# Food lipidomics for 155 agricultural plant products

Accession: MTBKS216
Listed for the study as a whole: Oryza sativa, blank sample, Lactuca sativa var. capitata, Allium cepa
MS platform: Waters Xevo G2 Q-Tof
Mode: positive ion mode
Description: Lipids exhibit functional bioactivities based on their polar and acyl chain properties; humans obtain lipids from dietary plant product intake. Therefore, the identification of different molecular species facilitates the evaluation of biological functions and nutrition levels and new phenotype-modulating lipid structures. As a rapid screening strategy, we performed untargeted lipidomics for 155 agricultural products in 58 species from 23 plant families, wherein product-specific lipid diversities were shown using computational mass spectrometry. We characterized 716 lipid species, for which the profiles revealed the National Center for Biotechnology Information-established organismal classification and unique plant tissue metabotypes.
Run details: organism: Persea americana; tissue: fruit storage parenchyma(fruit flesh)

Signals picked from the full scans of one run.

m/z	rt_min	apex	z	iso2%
519.301	10.26	3.4e2	-	-
926.829	10.26	3.4e2	-	-
517.296	10.27	5.2e2	-	-
124.078	10.27	3.2e2	-	-
900.789	10.28	5.3e2	-	-
444.393	10.28	4.8e2	-	-
1106.017	10.28	4.2e2	-	-
877.818	10.29	1.3e3	1	-
922.846	10.29	1.2e3	-	-
875.806	10.29	6.2e2	-	-
794.714	10.29	4.3e2	-	-
996.880	10.29	3.8e2	-	-
166.961	10.29	3.7e2	-	-
903.808	10.30	7.4e2	-	-
906.828	10.30	5.0e2	-	-
384.340	10.30	4.6e2	-	-
128.113	10.30	4.3e2	-	-
421.330	10.30	4.0e2	-	-
127.115	10.30	3.4e2	-	-
963.850	10.30	7.8e2	-	-
903.819	10.30	6.4e2	-	-
878.781	10.30	4.7e2	-	-
997.898	10.30	4.6e2	-	-
973.897	10.30	4.0e2	1	-
124.073	10.30	4.0e2	-	-
850.769	10.30	1.6e3	-	-
338.338	10.30	6.8e2	-	-
1150.874	10.30	6.5e2	-	-
477.374	10.30	6.0e2	-	-
441.295	10.30	5.3e2	-	-
199.168	10.30	4.3e2	-	-
925.813	10.30	4.2e2	-	-
902.840	10.30	3.8e2	-	-
876.788	10.31	3.1e3	-	-
1059.999	10.31	3.0e3	-	-
1145.022	10.31	1.4e3	1	-
188.959	10.31	1.3e3	-	-
400.347	10.31	1.2e3	-	-
872.768	10.31	9.1e2	-	-
1107.952	10.31	7.4e2	1	-
